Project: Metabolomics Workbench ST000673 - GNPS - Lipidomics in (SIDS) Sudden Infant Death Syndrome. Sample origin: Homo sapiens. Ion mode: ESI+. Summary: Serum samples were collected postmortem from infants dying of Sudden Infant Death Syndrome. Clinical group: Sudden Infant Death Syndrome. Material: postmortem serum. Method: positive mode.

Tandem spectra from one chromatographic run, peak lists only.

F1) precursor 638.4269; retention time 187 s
strong (>30%): 638.4259
medium (5-30%): 59.0637 582.2521 621.3168
weak (<5%): 419.2365 497.3947 585.4872 593.3541 621.3621

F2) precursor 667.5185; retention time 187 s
strong (>30%): 323.2255 607.4974 667.5173
medium (5-30%): 309.2092 383.2482

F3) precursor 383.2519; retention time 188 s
strong (>30%): 323.2247 383.2524

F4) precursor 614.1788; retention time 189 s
strong (>30%): 579.4980 597.5058 614.1810
medium (5-30%): 281.2445 317.2661 329.2444 330.2443 437.3989 555.1646 561.4839
weak (<5%): 97.1041 171.1012 263.2272 263.2471 299.2604 391.3961 419.3637 419.3929 429.2224 458.0128 459.0072 489.0509 489.0714 496.1474 543.4866 579.1064 597.4604

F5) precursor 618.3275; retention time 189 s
strong (>30%): 618.3287
weak (<5%): 337.2352 559.1722 616.3539

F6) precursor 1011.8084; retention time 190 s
strong (>30%): 667.5184 1011.8101
medium (5-30%): 309.2100 727.5377

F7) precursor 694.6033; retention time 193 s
strong (>30%): 350.3038 579.5333
medium (5-30%): 367.2825 694.5961

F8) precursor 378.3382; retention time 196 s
strong (>30%): 361.3290 378.3393
medium (5-30%): 85.1073 88.1133 133.0862 223.1266 256.9662 257.9620 279.0914
weak (<5%): 57.0739 89.0619 100.1127 149.0270 151.0918 179.1257 275.1925 295.1787 295.2165 343.2949 361.1042 361.2477

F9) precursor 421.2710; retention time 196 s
strong (>30%): 169.0254 421.2696
medium (5-30%): 113.0012 326.0387 338.2062 339.1948 339.2815
weak (<5%): 59.0640 85.1009 88.1114 256.9595 257.0018 338.1718 361.1892 385.0811 386.3608 404.1689

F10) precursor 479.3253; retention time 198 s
strong (>30%): 88.1132 479.3265
medium (5-30%): 59.0636 88.0784 89.1169
weak (<5%): 461.3906

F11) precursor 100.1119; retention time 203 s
strong (>30%): 55.0576 83.0868 100.1142
weak (<5%): 53.0402 58.0670 59.0618

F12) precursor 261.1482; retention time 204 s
strong (>30%): 98.9769 140.0038 141.0053 244.1959
medium (5-30%): 88.1138 99.9800 100.9762 158.9925 159.0032 159.0306 159.9978 160.0380 174.1154 175.0908 200.0218 201.0232 201.0622
weak (<5%): 141.0416
